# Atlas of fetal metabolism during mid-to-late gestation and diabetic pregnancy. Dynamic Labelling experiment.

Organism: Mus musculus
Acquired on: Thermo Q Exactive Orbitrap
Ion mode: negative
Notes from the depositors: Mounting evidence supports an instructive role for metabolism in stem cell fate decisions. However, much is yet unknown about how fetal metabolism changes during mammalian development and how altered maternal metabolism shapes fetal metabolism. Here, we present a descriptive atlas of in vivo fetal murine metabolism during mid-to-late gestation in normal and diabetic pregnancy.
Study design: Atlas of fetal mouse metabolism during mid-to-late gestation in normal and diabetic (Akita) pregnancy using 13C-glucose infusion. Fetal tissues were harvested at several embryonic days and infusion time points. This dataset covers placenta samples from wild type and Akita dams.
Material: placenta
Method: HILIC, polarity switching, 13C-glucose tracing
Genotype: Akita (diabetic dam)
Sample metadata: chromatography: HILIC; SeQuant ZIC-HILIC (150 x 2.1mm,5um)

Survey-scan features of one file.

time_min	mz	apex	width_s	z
5.22	82.973	2.0e4	20	-
5.22	545.702	1.8e4	26	-
5.22	211.038	1.7e4	13	-
5.22	126.904	1.6e4	30	-
5.22	117.054	1.5e4	42	-
5.27	136.032	1.5e5	20	-
5.27	216.027	1.2e5	17	-
5.27	172.037	9.3e4	20	-
5.27	398.790	9.3e4	36	-
5.27	480.736	6.8e4	33	-
5.27	270.064	5.5e4	20	-
5.27	195.053	4.5e4	13	-
5.27	138.969	4.2e4	39	-
5.27	280.033	3.7e4	20	-
5.27	117.067	2.6e4	13	-
5.27	400.788	2.6e4	30	-
5.27	127.039	2.5e4	53	-
5.27	222.890	2.5e4	36	-
5.27	262.877	2.4e4	33	-
5.27	463.756	2.2e4	23	-
5.27	135.023	2.2e4	13	-
5.27	186.112	2.1e4	136	-
5.27	408.759	2.1e4	26	-
5.27	464.761	1.8e4	23	-
5.33	153.029	1.7e5	20	-
5.33	342.824	1.4e5	39	-
5.33	391.570	1.1e5	20	2
5.33	784.147	9.0e4	23	1
5.33	281.017	7.4e4	20	-
5.33	125.958	6.6e4	33	-
5.33	634.621	4.9e4	29	-
5.33	139.042	4.5e4	13	-
5.33	110.034	4.5e4	26	-
5.33	290.087	4.3e4	33	-
5.33	479.731	4.1e4	29	-
5.33	92.024	3.4e4	29	-
5.33	618.647	3.4e4	30	-
5.33	107.043	3.3e4	100	-
5.33	82.040	3.3e4	23	-
5.33	202.082	3.3e4	38	-
